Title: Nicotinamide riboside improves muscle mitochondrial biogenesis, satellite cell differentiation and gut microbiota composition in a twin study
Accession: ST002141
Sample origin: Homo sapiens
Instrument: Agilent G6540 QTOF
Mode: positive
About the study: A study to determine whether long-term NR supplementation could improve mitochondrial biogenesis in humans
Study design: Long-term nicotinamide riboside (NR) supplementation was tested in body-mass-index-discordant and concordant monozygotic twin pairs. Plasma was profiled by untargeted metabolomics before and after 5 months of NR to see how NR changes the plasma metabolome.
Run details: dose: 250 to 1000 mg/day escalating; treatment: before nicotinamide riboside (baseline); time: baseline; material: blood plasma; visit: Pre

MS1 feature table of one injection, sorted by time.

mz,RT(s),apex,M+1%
391.339,314,4.4e2,-
205.069,315,1.1e3,-
614.482,315,1.0e3,-
406.328,315,8.9e2,33
281.195,315,5.2e2,-
245.160,315,2.1e3,-
251.184,315,6.4e2,-
210.164,315,4.0e2,-
571.457,316,5.9e2,-
204.124,316,4.6e2,-
383.386,316,4.5e2,-
223.155,316,7.1e2,-
122.054,316,4.3e2,-
288.289,317,1.3e3,-
265.116,317,6.5e2,-
156.113,317,5.0e2,-
425.370,317,4.7e2,-
276.196,317,4.3e2,-
140.068,318,1.8e3,-
212.147,318,1.0e3,-
364.340,318,8.2e2,-
309.227,318,7.9e2,-
145.098,318,6.4e2,-
256.174,318,6.0e2,-
173.128,318,5.9e2,-
158.092,318,5.8e2,-
295.211,319,9.1e2,-
223.151,319,6.9e2,-
196.125,319,5.3e2,-
143.082,319,4.3e2,-
151.096,319,2.6e3,-
222.037,319,7.4e2,-
114.055,319,6.9e2,-
128.082,319,5.0e2,-
569.383,319,4.9e2,-
139.050,319,4.4e2,-
457.161,319,4.0e2,-
123.044,320,2.3e3,-
416.147,320,1.4e3,-
599.233,320,1.3e3,26
386.123,320,1.2e3,-
119.050,320,1.0e3,-
147.045,320,1.0e3,-
199.129,320,1.0e3,-
330.095,320,6.5e2,-
559.515,320,6.2e2,-
572.228,320,4.7e2,-
429.056,320,4.7e2,-
432.117,320,4.3e2,-
446.135,320,4.2e2,-
359.123,321,1.9e3,24
193.142,321,7.1e2,-
330.098,321,5.8e2,-
294.032,321,5.7e2,-
472.169,321,5.7e2,-
251.182,321,5.1e2,-
89.060,321,4.8e2,-
272.234,321,3.9e2,-
413.265,321,1.9e3,-
115.086,321,4.5e2,-
333.300,321,3.8e2,-
229.152,322,9.9e2,-
241.152,322,7.7e2,-
450.318,322,6.3e2,-
132.102,322,2.0e3,-
211.069,322,7.4e2,-
82.945,322,6.8e2,-
148.097,322,6.4e2,-
204.121,322,5.1e2,-
388.352,322,4.0e2,-
541.445,322,4.0e2,-
276.143,323,2.4e3,-
199.101,323,8.6e2,-
364.337,324,8.5e2,-
334.136,324,5.3e2,-
628.496,324,5.0e2,-
65.019,324,4.6e2,-
238.140,324,3.9e2,-
361.326,324,2.2e3,22
414.268,324,7.9e2,-
206.060,324,4.7e2,-
265.022,324,4.2e2,-
138.056,325,6.6e2,-
135.043,325,4.7e2,-
394.164,325,4.1e2,-
80.948,326,1.8e3,-
143.118,326,5.9e2,-
377.324,326,5.8e2,-
407.075,326,5.8e2,-
85.028,326,4.9e2,-
212.174,326,4.8e2,-
378.326,326,4.0e2,-
157.170,326,3.9e2,-
195.184,326,3.9e2,-
367.142,326,1.1e3,-
360.125,326,4.9e2,-
105.074,326,4.7e2,-
413.082,327,2.2e3,23
241.130,327,1.1e3,-
145.049,327,5.6e2,-
237.232,327,5.2e2,-
384.347,327,4.2e2,-
528.193,327,4.1e2,-
188.102,327,1.0e3,-
212.145,327,8.5e2,-
512.418,327,7.5e2,-
483.410,327,5.8e2,-
187.078,327,4.7e2,-
208.134,328,7.1e2,-
289.291,328,4.5e2,-
497.419,328,4.5e2,-
865.495,328,4.2e2,-
145.097,329,9.4e2,-
308.294,329,5.3e2,-
195.073,329,5.1e2,-
309.226,329,4.8e2,-
183.111,329,4.5e2,-
391.101,329,1.9e3,20
685.433,329,1.1e3,-
244.078,329,6.4e2,-
446.133,329,4.6e2,-
239.149,330,1.2e3,-
333.298,330,5.2e2,-
288.090,330,4.9e2,-
155.085,330,4.9e2,-
114.065,330,4.6e2,-
223.216,330,4.1e2,-
163.060,330,8.7e2,-
161.128,330,7.8e2,-
390.104,330,6.0e2,-
224.095,330,4.4e2,-
208.130,331,8.5e2,-
115.087,331,4.2e2,-
180.087,332,2.6e3,-
686.436,332,6.9e2,-
474.188,332,4.3e2,-
161.092,332,1.5e3,-
79.990,332,7.8e2,-
212.143,332,7.3e2,-
362.328,332,5.9e2,-
182.985,332,4.5e2,-
171.186,332,3.9e2,-
266.173,333,9.8e2,-
231.085,333,5.4e2,-
501.197,334,2.2e3,27
143.082,335,2.0e3,-
295.000,335,1.6e3,-
588.991,335,9.7e2,-
432.119,335,5.8e2,-
572.230,335,5.7e2,-
272.233,335,4.9e2,-
171.150,335,4.3e2,-
127.087,335,3.9e2,-
148.004,335,2.2e3,-
501.064,335,2.0e3,-
143.049,335,1.0e3,-
797.054,335,8.4e2,-
212.174,335,4.9e2,-
111.055,335,4.6e2,-
670.272,335,3.8e2,-
545.028,336,2.2e3,-
278.125,336,2.2e3,-
839.018,336,1.7e3,-
567.009,336,1.2e3,-
525.041,336,1.2e3,-
187.056,336,1.1e3,-
222.112,336,1.0e3,-
129.102,336,9.3e2,-
692.023,336,8.4e2,-
422.011,336,6.9e2,-
610.973,336,5.6e2,-
132.076,336,5.2e2,-
435.319,336,5.2e2,-
133.077,336,3.9e2,-
441.994,337,1.7e3,-
316.981,337,1.5e3,-
463.979,337,1.3e3,-
735.985,337,5.8e2,-
237.167,337,5.8e2,-
336.310,337,5.1e2,-
436.331,337,4.2e2,-
145.075,337,6.6e2,-
185.958,337,5.9e2,-
311.313,337,3.9e2,-
251.183,338,7.3e2,-
513.417,338,4.4e2,-
155.081,338,6.5e2,-
351.328,338,5.2e2,-
242.223,338,4.5e2,-
230.097,339,1.3e3,-
316.321,339,6.0e2,-
158.964,340,1.6e3,-
360.324,340,1.1e3,-
173.079,340,1.1e3,-
250.177,340,9.3e2,-
216.923,340,7.2e2,-
139.049,340,4.3e2,-
266.222,340,4.1e2,-
90.976,340,1.9e3,-
294.938,340,1.6e3,-
